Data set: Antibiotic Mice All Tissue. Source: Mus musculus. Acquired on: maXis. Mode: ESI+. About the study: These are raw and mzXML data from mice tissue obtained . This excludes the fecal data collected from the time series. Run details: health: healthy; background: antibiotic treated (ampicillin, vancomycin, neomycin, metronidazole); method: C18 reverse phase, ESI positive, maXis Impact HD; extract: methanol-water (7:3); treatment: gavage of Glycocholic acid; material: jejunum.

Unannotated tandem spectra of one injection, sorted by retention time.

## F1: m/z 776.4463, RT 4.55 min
m/z | Intensität [%]
---: | ---:
337.2514 | 9
462.2661 | 100
463.2704 | 32
464.2697 | 10
480.2764 | 63
481.2807 | 19
482.2805 | 7
498.2866 | 59
499.2925 | 18
500.2911 | 6
516.2975 | 31
517.3024 | 9

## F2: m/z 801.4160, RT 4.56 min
m/z | Intensität [%]
---: | ---:
101.0692 | 6
201.1208 | 5
207.0646 | 5
229.1518 | 8
288.1957 | 5
301.1515 | 5
325.1556 | 7
337.2367 | 8
462.2675 | 100
462.3288 | 5
463.2635 | 14
464.2608 | 13
480.1818 | 7
480.2823 | 51
481.2751 | 12
498.2887 | 29
499.2847 | 19
516.3078 | 19
517.2953 | 6
519.3022 | 6
533.2916 | 7
534.1999 | 8
539.2914 | 6
572.3427 | 5
592.3232 | 6
801.4261 | 6

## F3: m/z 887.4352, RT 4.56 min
m/z | Intensität [%]
---: | ---:
213.1562 | 19
228.1327 | 12
229.1233 | 11
230.1193 | 12
246.1423 | 22
284.1317 | 9
284.1461 | 13
335.2136 | 9
337.2533 | 27
388.0991 | 28
400.1880 | 9
462.2669 | 100
463.2693 | 28
464.2776 | 21
480.2778 | 27
481.2910 | 13
498.2873 | 22
499.2915 | 9
501.1904 | 16
502.1896 | 13
516.2953 | 10
529.2788 | 26
530.2794 | 12
568.2314 | 10
572.2227 | 29
643.2495 | 24
644.2551 | 11
699.3401 | 12

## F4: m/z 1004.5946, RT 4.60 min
m/z | Intensität [%]
---: | ---:
116.0721 | 8
229.1545 | 45
261.1614 | 50
262.1631 | 8
337.2469 | 19
374.2446 | 69
375.2452 | 28
397.2420 | 6
460.3093 | 8
462.2659 | 65
463.2654 | 64
464.2723 | 12
480.2757 | 47
481.2855 | 17
482.2845 | 13
489.3011 | 100
490.3082 | 24
498.2873 | 39
499.2849 | 6
499.3163 | 7
500.2876 | 7
516.3069 | 21
517.3083 | 15
519.3114 | 8
538.2861 | 22
629.3362 | 7
729.9312 | 7
1001.8559 | 6

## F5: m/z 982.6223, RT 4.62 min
m/z | Intensität [%]
---: | ---:
213.1236 | 5
337.2507 | 23
360.1805 | 5
462.1789 | 5
462.2646 | 100
463.2632 | 28
464.2715 | 15
466.2141 | 4
480.2750 | 77
481.2825 | 21
482.2780 | 10
498.2136 | 4
498.2836 | 58
499.2928 | 15
516.2920 | 40
517.2970 | 10
518.3122 | 5
538.2984 | 7
554.2375 | 4
668.3980 | 8
979.3113 | 4

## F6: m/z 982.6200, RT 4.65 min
m/z | Intensität [%]
---: | ---:
208.0606 | 5
337.2510 | 12
462.2652 | 100
463.2696 | 33
464.2718 | 7
465.2727 | 4
480.2752 | 91
481.2742 | 28
482.2785 | 6
496.2696 | 4
498.2866 | 56
499.2868 | 14
500.2944 | 5
516.2967 | 28
517.3010 | 6

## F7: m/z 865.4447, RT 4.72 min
m/z | Intensität [%]
---: | ---:
141.0999 | 6
159.0952 | 6
181.0978 | 8
187.1091 | 9
199.1061 | 10
229.1573 | 8
230.0724 | 7
256.1262 | 15
278.1154 | 8
280.1684 | 20
295.1365 | 8
298.1737 | 16
313.1518 | 6
337.2524 | 8
340.1822 | 8
353.1773 | 7
394.2123 | 10
436.2203 | 63
437.2240 | 18
440.1708 | 7
454.2272 | 14
455.2266 | 6
462.2622 | 14
480.2752 | 18
535.2881 | 100
536.2913 | 20
553.2958 | 14
700.3615 | 7

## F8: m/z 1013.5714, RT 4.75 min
m/z | Intensität [%]
---: | ---:
149.0583 | 12
190.0481 | 11
207.0635 | 14
208.0557 | 12
213.1174 | 9
293.1202 | 10
337.2516 | 13
456.2735 | 9
462.2600 | 86
463.2756 | 24
464.2534 | 14
464.2772 | 13
471.2297 | 21
480.2729 | 100
481.2763 | 30
483.2793 | 8
495.2507 | 8
498.2854 | 68
499.2828 | 19
516.2858 | 13
538.2873 | 10
669.3737 | 10
699.3662 | 11
782.4481 | 18
783.4405 | 14
1009.5587 | 8
1010.5896 | 14
1011.5823 | 12

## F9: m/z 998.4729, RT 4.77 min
m/z | Intensität [%]
---: | ---:
249.1167 | 7
263.1397 | 8
331.1835 | 8
338.2484 | 7
339.2144 | 9
462.2730 | 48
463.2660 | 13
464.2612 | 11
477.3091 | 7
480.2780 | 100
481.2784 | 34
482.2613 | 8
483.2280 | 8
487.2384 | 8
496.2681 | 16
498.2859 | 99
499.2990 | 32
502.2525 | 14
505.2106 | 13
516.1486 | 7
516.2969 | 65
517.2971 | 22
518.3046 | 8
538.2809 | 12
718.9047 | 7
995.4922 | 7
996.5669 | 7
998.4872 | 8

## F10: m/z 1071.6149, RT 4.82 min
m/z | Intensität [%]
---: | ---:
462.2679 | 8
480.2724 | 8
498.2825 | 8
502.2965 | 19
516.2971 | 6
520.2203 | 5
520.3055 | 100
521.3067 | 29
522.3213 | 6
538.3146 | 7
556.3273 | 28
557.3364 | 9

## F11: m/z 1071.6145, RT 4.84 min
m/z | Intensität [%]
---: | ---:
203.1340 | 5
207.0648 | 5
245.1802 | 4
462.2640 | 32
463.2816 | 7
480.2792 | 25
481.2862 | 8
492.3126 | 5
498.2920 | 15
502.2931 | 14
503.2960 | 7
504.3168 | 17
505.3148 | 7
514.2797 | 18
516.2936 | 13
520.2430 | 5
520.3054 | 83
521.3133 | 21
522.3238 | 100
523.2676 | 7
523.3246 | 33
524.3291 | 8
538.3118 | 6
541.3347 | 8
556.3365 | 13
558.3456 | 14
578.2999 | 8
1071.6082 | 5

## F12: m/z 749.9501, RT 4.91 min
m/z | Intensität [%]
---: | ---:
464.2816 | 100
465.2841 | 29
466.2827 | 9
482.2906 | 31
483.2939 | 10
500.3032 | 7

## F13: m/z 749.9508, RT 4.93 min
m/z | Intensität [%]
---: | ---:
464.2809 | 100
465.2830 | 26
466.2794 | 8
482.2910 | 31
483.2954 | 8
500.3033 | 7

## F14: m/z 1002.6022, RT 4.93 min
m/z | Intensität [%]
---: | ---:
464.2808 | 100
465.2846 | 33
466.2830 | 9
482.2918 | 32
483.2950 | 11
500.3024 | 8

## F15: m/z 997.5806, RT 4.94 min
m/z | Intensität [%]
---: | ---:
464.2810 | 100
465.2844 | 25
466.2848 | 5
482.2922 | 30
483.2958 | 7
500.3053 | 7

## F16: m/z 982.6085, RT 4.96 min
m/z | Intensität [%]
---: | ---:
412.2809 | 10
413.2876 | 4
430.2930 | 24
431.2933 | 9
448.3008 | 25
449.3019 | 6
464.2767 | 11
466.3141 | 100
467.3164 | 26
468.3163 | 6
480.2777 | 4
482.2889 | 9
488.2995 | 5
498.2874 | 8
500.2971 | 5
516.2994 | 6
517.3075 | 4
965.6005 | 10
966.6154 | 5
982.6047 | 5

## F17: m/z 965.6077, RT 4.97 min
m/z | Intensität [%]
---: | ---:
337.2512 | 9
412.2826 | 79
413.2862 | 24
430.2928 | 100
431.2965 | 29
448.3033 | 59
449.3069 | 16
464.2813 | 19
465.2853 | 6
466.3136 | 93
467.3178 | 25
468.3206 | 4
482.2901 | 7
965.6071 | 5

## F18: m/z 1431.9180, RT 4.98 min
m/z | Intensität [%]
---: | ---:
302.1372 | 6
353.0591 | 6
359.1799 | 7
412.2814 | 18
430.2935 | 15
448.3036 | 22
449.3032 | 7
464.2793 | 28
466.3121 | 100
467.3077 | 16
475.1685 | 26
498.2963 | 8
500.3012 | 28
501.3081 | 7
931.6002 | 13
932.6321 | 19
937.3391 | 23
938.3279 | 8
965.5352 | 6
965.6022 | 48
966.6099 | 20
967.6119 | 14
999.6050 | 7
1000.6003 | 8
1088.5432 | 8
1421.0741 | 7
1428.8369 | 7
1428.9231 | 8

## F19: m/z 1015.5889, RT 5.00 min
m/z | Intensität [%]
---: | ---:
337.2581 | 4
462.2632 | 30
463.2649 | 9
464.2798 | 100
465.2823 | 25
466.2812 | 7
480.2746 | 40
481.2772 | 9
482.2900 | 37
483.2901 | 12
498.2878 | 32
499.2923 | 10
500.3014 | 18
501.3048 | 5
516.3049 | 11
517.3174 | 6
522.2834 | 9
999.5992 | 5

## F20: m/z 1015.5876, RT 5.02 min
m/z | Intensität [%]
---: | ---:
462.2648 | 31
463.2637 | 18
464.2805 | 100
465.2829 | 21
466.2824 | 9
480.2769 | 30
481.2767 | 8
482.2907 | 33
483.2926 | 10
498.2845 | 36
499.2869 | 10
500.2986 | 15
516.3002 | 10
517.3018 | 7
522.2831 | 6
999.5927 | 4

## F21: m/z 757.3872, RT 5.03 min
m/z | Intensität [%]
---: | ---:
133.0568 | 18
157.1307 | 7
185.1259 | 14
204.0957 | 28
260.1892 | 10
299.1358 | 24
300.1406 | 7
316.1557 | 7
333.1462 | 10
412.2859 | 15
413.3031 | 7
430.2983 | 11
431.3003 | 7
462.2676 | 28
463.2580 | 7
464.2019 | 7
464.2811 | 100
465.2810 | 37
466.2864 | 16
475.1751 | 25
480.2744 | 26
482.2939 | 18
483.2947 | 9
498.2819 | 10
500.3064 | 13
516.2890 | 11
522.2803 | 8
583.2683 | 10

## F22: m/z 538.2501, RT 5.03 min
m/z | Intensität [%]
---: | ---:
84.0783 | 7
129.1005 | 13
130.0439 | 7
137.1273 | 7
141.0650 | 7
148.0025 | 37
155.1178 | 8
161.1301 | 10
171.1145 | 8
173.1311 | 12
175.1165 | 9
177.1040 | 7
215.1891 | 7
224.1882 | 9
227.1787 | 8
249.1622 | 10
251.1714 | 12
338.2587 | 7
354.1547 | 8
383.1631 | 8
502.2119 | 9
502.2531 | 28
503.2384 | 8
518.1973 | 13
519.2128 | 7
520.1927 | 8
520.2426 | 23
538.2485 | 100

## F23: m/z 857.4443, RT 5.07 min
m/z | Intensität [%]
---: | ---:
133.0588 | 33
187.0718 | 14
201.0858 | 8
204.0962 | 95
205.0990 | 8
254.1464 | 18
272.1600 | 21
286.1704 | 8
315.1289 | 12
333.1421 | 45
334.1381 | 14
357.2445 | 16
385.2418 | 57
386.2433 | 22
417.2161 | 13
440.2869 | 11
446.2230 | 25
464.2743 | 9
488.2899 | 18
498.2667 | 15
516.2849 | 100
517.2849 | 26
518.2756 | 23
559.3076 | 9
688.3458 | 9
791.4149 | 8
799.3997 | 10
816.4111 | 21

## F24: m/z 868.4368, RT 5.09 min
m/z | Intensität [%]
---: | ---:
133.0603 | 17
187.0670 | 18
204.0977 | 44
205.0999 | 17
254.1485 | 21
272.1615 | 20
315.1334 | 15
333.1377 | 40
334.1314 | 12
357.2511 | 20
385.2432 | 53
386.2484 | 17
403.2019 | 12
417.2208 | 24
440.2807 | 19
446.2212 | 25
462.2591 | 12
481.2642 | 12
488.2813 | 12
498.2856 | 14
502.2937 | 14
516.2836 | 100
517.2867 | 36
538.2638 | 13
538.3229 | 14
613.3252 | 13
791.9271 | 12
868.4457 | 14

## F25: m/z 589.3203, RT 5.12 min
m/z | Intensität [%]
---: | ---:
116.0684 | 5
176.1052 | 11
199.1813 | 5
220.0952 | 100
221.0979 | 16
227.1702 | 4
271.1746 | 5
289.1925 | 5
333.1787 | 7
361.1760 | 7

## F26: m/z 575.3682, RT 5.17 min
m/z | Intensität [%]
---: | ---:
86.0948 | 13
95.0856 | 19
126.0200 | 15
129.0988 | 12
133.1001 | 11
136.0748 | 13
148.0027 | 11
159.1093 | 14
171.1143 | 14
185.1273 | 14
187.1441 | 13
197.1345 | 11
223.1704 | 13
226.1197 | 13
227.1743 | 17
241.1937 | 11
253.1951 | 28
255.2114 | 25
271.2079 | 13
317.1852 | 22
349.2847 | 13
379.2957 | 48
380.3014 | 17
502.2959 | 34
504.3099 | 100
505.3274 | 28
524.2792 | 25
560.2915 | 11

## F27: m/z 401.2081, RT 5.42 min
m/z | Intensität [%]
---: | ---:
106.0635 | 5
109.0524 | 5
116.0170 | 4
122.0589 | 4
139.0190 | 5
154.0340 | 6
217.1574 | 4
220.2026 | 5
222.1836 | 100
223.1854 | 12
238.1614 | 4
239.1461 | 12
246.1832 | 10
262.1767 | 21
280.1702 | 28
281.1766 | 8
308.1677 | 12

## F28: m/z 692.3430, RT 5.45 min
m/z | Intensität [%]
---: | ---:
95.0551 | 6
102.0454 | 6
125.0634 | 7
126.0223 | 20
135.1177 | 6
145.0277 | 15
147.1170 | 6
159.1149 | 7
177.0528 | 100
178.0536 | 14
199.1083 | 9
208.0664 | 5
211.1397 | 6
213.1653 | 6
215.1169 | 6
227.1189 | 5
239.1636 | 6
320.2417 | 6
332.1318 | 5
337.2474 | 18
338.2571 | 9
355.2638 | 11
462.2654 | 24
463.2658 | 9
464.2591 | 7
480.2742 | 25
514.2512 | 5
599.1801 | 6

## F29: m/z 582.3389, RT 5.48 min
m/z | Intensität [%]
---: | ---:
110.0698 | 9
112.0395 | 5
120.9920 | 5
129.0986 | 8
130.0492 | 23
138.0204 | 11
143.1247 | 5
145.0653 | 5
147.0744 | 5
159.0967 | 5
162.0205 | 100
163.0162 | 6
163.1476 | 6
164.0234 | 5
171.1184 | 6
180.0038 | 5
180.0317 | 15
183.0670 | 5
184.0709 | 7
199.1405 | 5
203.1784 | 6
213.1543 | 6
227.1804 | 8
253.1883 | 7
297.1220 | 9
349.2946 | 6
367.2947 | 11
368.3033 | 8

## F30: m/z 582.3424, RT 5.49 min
m/z | Intensität [%]
---: | ---:
86.0963 | 9
107.0858 | 7
110.0702 | 7
112.0397 | 5
120.0095 | 22
120.0823 | 8
130.0479 | 20
131.0550 | 6
138.0196 | 20
145.0648 | 7
147.1200 | 7
149.1301 | 6
162.0209 | 100
163.0236 | 13
164.0184 | 6
171.1133 | 6
180.0315 | 11
187.1451 | 8
188.1478 | 6
197.1257 | 7
200.1415 | 7
211.1408 | 5
253.1902 | 11
271.2014 | 6
297.1250 | 9
349.2848 | 12
367.2877 | 6
368.3064 | 5

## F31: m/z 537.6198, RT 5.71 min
m/z | Intensität [%]
---: | ---:
86.0944 | 13
136.0736 | 21
148.0003 | 8
156.0998 | 7
175.1212 | 7
184.0714 | 22
201.1205 | 100
202.1246 | 9
217.0765 | 9
229.1168 | 15
249.1601 | 7
251.1004 | 8
304.1607 | 7
379.3060 | 10
380.1393 | 17
381.1414 | 8
383.3245 | 9
405.2068 | 8
441.3366 | 14
459.3393 | 10
464.2595 | 7
484.2446 | 12
502.2956 | 27
504.3153 | 33
505.3076 | 9
518.2971 | 7
520.2957 | 11
521.2736 | 8

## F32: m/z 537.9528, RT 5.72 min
m/z | Intensität [%]
---: | ---:
86.0937 | 9
104.1041 | 8
120.0803 | 9
129.0635 | 7
129.1022 | 12
136.0761 | 20
148.0014 | 20
175.1132 | 8
184.0707 | 35
189.0877 | 13
201.1215 | 100
202.1275 | 19
217.1365 | 8
229.1131 | 22
251.1046 | 12
277.1542 | 13
279.1010 | 7
304.1570 | 7
379.2682 | 7
405.2050 | 14
459.3478 | 24
460.3297 | 11
464.2863 | 7
502.2892 | 19
503.2712 | 8
504.3214 | 12
520.2702 | 8
536.3231 | 9

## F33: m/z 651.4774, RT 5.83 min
m/z | Intensität [%]
---: | ---:
82.0372 | 5
86.0927 | 4
141.1035 | 5
149.1355 | 6
161.1332 | 7
165.0873 | 10
167.0925 | 4
173.1263 | 5
175.1478 | 4
186.1278 | 6
191.1479 | 5
201.1217 | 5
203.0994 | 4
205.1213 | 5
217.1567 | 10
241.1923 | 6
243.1311 | 6
258.1537 | 5
269.1849 | 7
272.1670 | 5
294.2300 | 5
299.1054 | 5
337.2302 | 100
338.2329 | 15
364.3025 | 5
439.3202 | 5
473.3295 | 4
484.2527 | 4

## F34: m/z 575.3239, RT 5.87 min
m/z | Intensität [%]
---: | ---:
110.0706 | 7
116.0715 | 9
120.0798 | 10
124.1105 | 24
129.1020 | 6
135.1147 | 6
141.0178 | 10
172.1137 | 20
173.1141 | 8
178.9956 | 6
185.1309 | 6
189.1642 | 7
199.1395 | 7
206.0994 | 13
211.1739 | 6
229.1536 | 13
244.1383 | 6
271.1768 | 100
272.1793 | 28
299.1724 | 29
300.1811 | 8
319.1812 | 18
320.1892 | 12
346.1686 | 7
364.1818 | 6
412.2690 | 13
431.2487 | 6
481.1815 | 5

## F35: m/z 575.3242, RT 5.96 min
m/z | Intensität [%]
---: | ---:
116.0699 | 7
124.1104 | 13
143.1168 | 6
157.0938 | 5
158.0956 | 15
159.1001 | 8
172.1097 | 15
206.0963 | 12
214.1626 | 6
229.1529 | 8
271.1799 | 100
272.1808 | 23
299.1720 | 27
300.1726 | 10
304.1927 | 5
319.1862 | 26
320.1832 | 9
345.1720 | 5
348.3324 | 4
399.2481 | 15
412.2644 | 5

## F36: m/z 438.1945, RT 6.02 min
m/z | Intensität [%]
---: | ---:
85.0462 | 13
95.0869 | 14
97.0503 | 11
107.0461 | 15
107.0815 | 13
109.1036 | 12
121.1000 | 28
123.0772 | 15
130.0518 | 16
149.0090 | 20
157.1002 | 16
167.0900 | 11
171.0017 | 15
172.1126 | 12
173.1291 | 19
177.1700 | 12
178.1327 | 12
179.0675 | 17
187.1074 | 15
191.1465 | 21
253.9975 | 13
257.1393 | 15
265.1349 | 14
273.1525 | 13
300.1212 | 11
303.1207 | 45
329.1533 | 15
438.1972 | 100

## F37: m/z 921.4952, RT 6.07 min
m/z | Intensität [%]
---: | ---:
164.0514 | 6
205.0930 | 6
226.1546 | 7
227.1754 | 6
231.0994 | 6
244.1531 | 5
245.0494 | 5
284.1887 | 8
285.1921 | 4
337.2668 | 5
338.2774 | 5
371.2844 | 5
397.2794 | 16
450.2927 | 9
468.2445 | 5
468.3055 | 100
468.4032 | 4
469.3066 | 17
470.3192 | 9
472.3078 | 5
480.2289 | 5
490.2901 | 25
491.2616 | 5
491.2971 | 5
541.2941 | 5
918.5117 | 5
919.1254 | 5

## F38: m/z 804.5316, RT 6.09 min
m/z | Intensität [%]
---: | ---:
81.0719 | 5
86.0939 | 8
103.8808 | 5
104.1062 | 37
110.0729 | 5
163.1112 | 5
166.0636 | 5
184.0700 | 18
185.0760 | 5
201.1218 | 5
217.1180 | 5
229.1178 | 6
238.1543 | 4
337.2671 | 6
431.2166 | 46
432.2127 | 5
439.1904 | 4
467.1845 | 5
468.1863 | 5
468.2984 | 8
478.2851 | 4
490.2301 | 10
490.2864 | 100
491.2534 | 9
491.2956 | 26
492.2923 | 10
556.2944 | 10
584.2137 | 5

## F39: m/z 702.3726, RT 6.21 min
m/z | Intensität [%]
---: | ---:
110.0739 | 2
120.0820 | 4
130.0647 | 2
184.0712 | 9
196.1544 | 2
198.9730 | 2
201.1270 | 2
213.1630 | 3
228.0674 | 2
229.0592 | 2
229.1440 | 2
234.0996 | 2
241.1828 | 2
245.2172 | 2
246.2380 | 2
263.2393 | 2
264.2357 | 2
316.2871 | 2
338.2600 | 3
347.0926 | 2
355.2784 | 2
359.1707 | 5
359.6734 | 3
365.1048 | 3
421.1252 | 3
539.3191 | 27
540.3204 | 5
702.3701 | 100

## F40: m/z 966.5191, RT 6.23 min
m/z | Intensität [%]
---: | ---:
186.0894 | 6
251.0926 | 6
332.1548 | 16
476.2821 | 5
494.3228 | 100
495.3180 | 33
516.2073 | 6
516.3007 | 22
517.3172 | 22
518.3245 | 9
645.3195 | 13
761.4279 | 6
861.4467 | 9
964.8391 | 7

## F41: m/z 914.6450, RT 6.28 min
m/z | Intensität [%]
---: | ---:
104.1078 | 13
147.0760 | 5
159.0901 | 5
174.0588 | 5
184.0706 | 22
185.0759 | 5
215.1352 | 4
240.1356 | 4
243.1372 | 5
245.2190 | 6
276.1267 | 5
281.2346 | 4
310.1330 | 5
337.2731 | 30
338.2782 | 4
357.2045 | 5
440.2773 | 11
460.2957 | 5
478.2853 | 10
494.2414 | 5
494.3211 | 100
495.3190 | 30
496.3341 | 4
502.2622 | 4
516.3059 | 7
517.2954 | 4
622.3143 | 5
748.8943 | 5

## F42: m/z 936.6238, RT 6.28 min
m/z | Intensität [%]
---: | ---:
86.0950 | 5
104.1067 | 6
133.0984 | 5
135.0804 | 5
160.0850 | 7
184.0737 | 21
186.1165 | 5
216.1470 | 4
263.2396 | 9
266.1204 | 5
293.1517 | 7
329.1234 | 4
337.2728 | 29
338.2649 | 14
355.2900 | 5
405.1353 | 4
425.3499 | 5
457.2291 | 5
464.1273 | 5
478.3000 | 5
494.2508 | 8
494.3224 | 100
495.3235 | 15
496.3215 | 9
501.2946 | 8
516.2997 | 24
517.3101 | 8
612.4004 | 6

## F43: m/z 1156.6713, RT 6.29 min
m/z | Intensität [%]
---: | ---:
337.2714 | 100
338.2750 | 24
478.2902 | 97
479.2935 | 22
480.2972 | 5

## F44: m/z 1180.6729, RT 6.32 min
m/z | Intensität [%]
---: | ---:
361.2715 | 80
362.2736 | 22
385.2703 | 5
502.2900 | 100
503.2949 | 29
701.3752 | 5

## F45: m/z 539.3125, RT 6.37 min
m/z | Intensität [%]
---: | ---:
86.0962 | 5
104.1059 | 9
146.9810 | 59
184.0724 | 36
240.0982 | 9
337.2719 | 44
359.2607 | 8
483.2454 | 100
484.2466 | 5
537.3064 | 6

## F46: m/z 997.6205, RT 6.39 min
m/z | Intensität [%]
---: | ---:
184.0717 | 81
185.0750 | 5
478.2917 | 9
482.3236 | 9
520.3380 | 100
521.3410 | 29
522.3433 | 5

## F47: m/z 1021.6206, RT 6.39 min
m/z | Intensität [%]
---: | ---:
184.0722 | 89
185.0744 | 8
482.3215 | 9
520.3365 | 23
521.3397 | 7
542.3175 | 6
544.3378 | 100
545.3433 | 30

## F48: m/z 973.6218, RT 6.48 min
m/z | Intensität [%]
---: | ---:
104.1070 | 5
184.0695 | 11
520.3362 | 100
521.3412 | 27
522.3429 | 8

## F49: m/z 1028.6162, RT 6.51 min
m/z | Intensität [%]
---: | ---:
104.1039 | 8
184.0734 | 21
337.2687 | 8
502.3304 | 5
508.3369 | 4
520.3397 | 100
521.3435 | 29

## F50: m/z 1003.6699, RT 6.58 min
m/z | Intensität [%]
---: | ---:
184.0732 | 100
185.0756 | 7
454.2917 | 4
496.3383 | 62
497.3422 | 15
506.3629 | 9
508.3393 | 18
509.3393 | 6
546.3540 | 26
547.3565 | 18
548.3573 | 5
1003.6727 | 9

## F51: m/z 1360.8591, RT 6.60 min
m/z | Intensität [%]
---: | ---:
454.2906 | 63
455.2958 | 15
907.5769 | 100
908.5815 | 44
909.5800 | 14
